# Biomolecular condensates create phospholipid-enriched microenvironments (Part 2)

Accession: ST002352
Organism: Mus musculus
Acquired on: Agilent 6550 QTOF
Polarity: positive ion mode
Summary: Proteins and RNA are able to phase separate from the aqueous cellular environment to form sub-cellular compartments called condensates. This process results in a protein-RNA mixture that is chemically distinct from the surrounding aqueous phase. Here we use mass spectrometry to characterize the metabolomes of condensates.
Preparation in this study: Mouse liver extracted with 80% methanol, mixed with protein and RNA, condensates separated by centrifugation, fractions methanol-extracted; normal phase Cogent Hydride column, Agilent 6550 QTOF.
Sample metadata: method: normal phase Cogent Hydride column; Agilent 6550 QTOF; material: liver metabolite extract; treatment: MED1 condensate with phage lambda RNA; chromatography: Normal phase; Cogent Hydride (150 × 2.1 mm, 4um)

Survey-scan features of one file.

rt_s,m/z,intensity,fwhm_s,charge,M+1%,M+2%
81,518.4,1.3e4,5,-,-,-
81,442.4,1.3e4,4,-,-,-
81,556.5,1.2e4,6,-,-,-
81,570.5,1.2e4,7,-,-,-
81,596.5,1.0e4,7,-,-,-
82,281.2,3.3e4,11,-,-,-
82,483.3,3.0e4,4,-,-,-
82,370.3,2.7e4,4,-,-,-
82,381.3,2.7e4,5,1,34,-
82,367.3,2.5e4,5,-,-,-
82,552.5,2.2e4,4,-,-,-
82,205.1,2.1e4,4,-,-,-
82,369.3,2.1e4,4,-,-,-
82,439.4,2.0e4,5,-,-,-
82,314.2,2.0e4,3,-,-,-
82,414.4,1.9e4,5,-,-,-
82,554.5,1.8e4,4,-,-,-
82,540.5,1.6e4,4,-,-,-
82,537.5,1.5e4,4,-,-,-
82,472.3,1.4e4,5,-,-,-
82,612.6,1.4e4,8,-,-,-
82,456.4,1.3e4,5,-,-,-
82,381.4,1.2e4,4,-,-,-
82,465.4,1.2e4,6,-,-,-
82,507.5,1.2e4,4,-,-,-
82,510.5,1.1e4,29,-,-,-
82,563.5,1.0e4,4,-,-,-
82,437.4,9.6e3,4,-,-,-
82,459.4,9.1e3,4,-,-,-
82,451.4,8.5e3,5,-,-,-
83,279.2,3.2e4,4,-,-,-
83,91.1,2.9e4,15,-,-,-
83,342.3,2.8e4,5,-,-,-
83,524.5,2.5e4,4,-,-,-
83,498.5,2.2e4,4,-,-,-
83,309.2,2.0e4,4,-,-,-
83,309.3,1.9e4,5,-,-,-
83,479.3,1.9e4,4,-,-,-
83,221.1,1.9e4,4,-,-,-
83,351.2,1.7e4,4,-,-,-
83,427.4,1.7e4,6,-,-,-
83,337.2,1.6e4,23,-,-,-
83,481.4,1.3e4,7,-,-,-
83,384.3,1.3e4,5,-,-,-
83,412.3,1.2e4,5,-,-,-
83,470.4,1.1e4,4,-,-,-
83,335.3,1.0e4,5,-,-,-
84,149.1,2.9e4,5,-,-,-
84,149.1,2.5e4,8,-,-,-
85,427.2,2.6e4,11,-,-,-
86,398.2,3.1e4,6,-,-,-
86,414.2,2.9e4,6,-,-,-
86,407.3,1.6e4,10,-,-,-
87,267.2,2.6e4,10,-,-,-
87,408.3,2.4e4,10,-,-,-
87,323.2,1.6e4,18,-,-,-
88,321.3,2.6e4,8,-,-,-
88,107.1,2.4e4,11,-,-,-
88,207.1,2.2e4,12,-,-,-
88,312.3,2.0e4,18,-,-,-
88,121.1,1.9e4,18,-,-,-
88,723.7,1.8e4,9,-,-,-
88,236.2,1.7e4,5,-,-,-
88,490.4,1.4e4,9,-,-,-
89,282.3,3.3e4,4,-,-,-
89,673.7,2.3e4,7,-,-,-
89,147.1,1.9e4,11,-,-,-
89,281.2,1.8e4,13,-,-,-
89,93.1,1.6e4,13,-,-,-
89,161.1,1.4e4,14,-,-,-
90,200.2,3.3e4,6,-,-,-
90,595.5,2.9e4,6,-,-,-
90,330.3,2.4e4,5,-,-,-
90,149.1,1.8e4,10,-,-,-
91,367.3,3.0e4,12,-,-,-
91,121.1,2.6e4,6,-,-,-
91,256.3,2.6e4,7,-,-,-
91,172.1,2.5e4,6,-,-,-
91,123.1,2.2e4,21,-,-,-
91,357.3,1.8e4,5,-,-,-
91,518.3,1.7e4,7,-,-,-
91,316.2,1.7e4,6,-,-,-
91,418.2,1.5e4,14,-,-,-
91,119.1,1.5e4,14,-,-,-
91,265.2,1.5e4,14,-,-,-
91,249.2,1.4e4,13,-,-,-
91,346.2,1.4e4,8,-,-,-
91,188.1,1.3e4,5,-,-,-
91,722.5,1.2e4,11,-,-,-
91,263.2,1.2e4,7,-,-,-
92,335.3,3.0e4,9,-,-,-
92,332.3,3.0e4,8,-,-,-
92,308.2,2.8e4,10,-,-,-
92,442.4,2.2e4,9,-,-,-
92,300.3,2.1e4,4,-,-,-
92,135.1,2.1e4,10,-,-,-
92,398.4,2.0e4,10,-,-,-
92,413.4,1.9e4,8,-,-,-
92,179.1,1.7e4,16,-,-,-
92,392.3,1.6e4,10,-,-,-
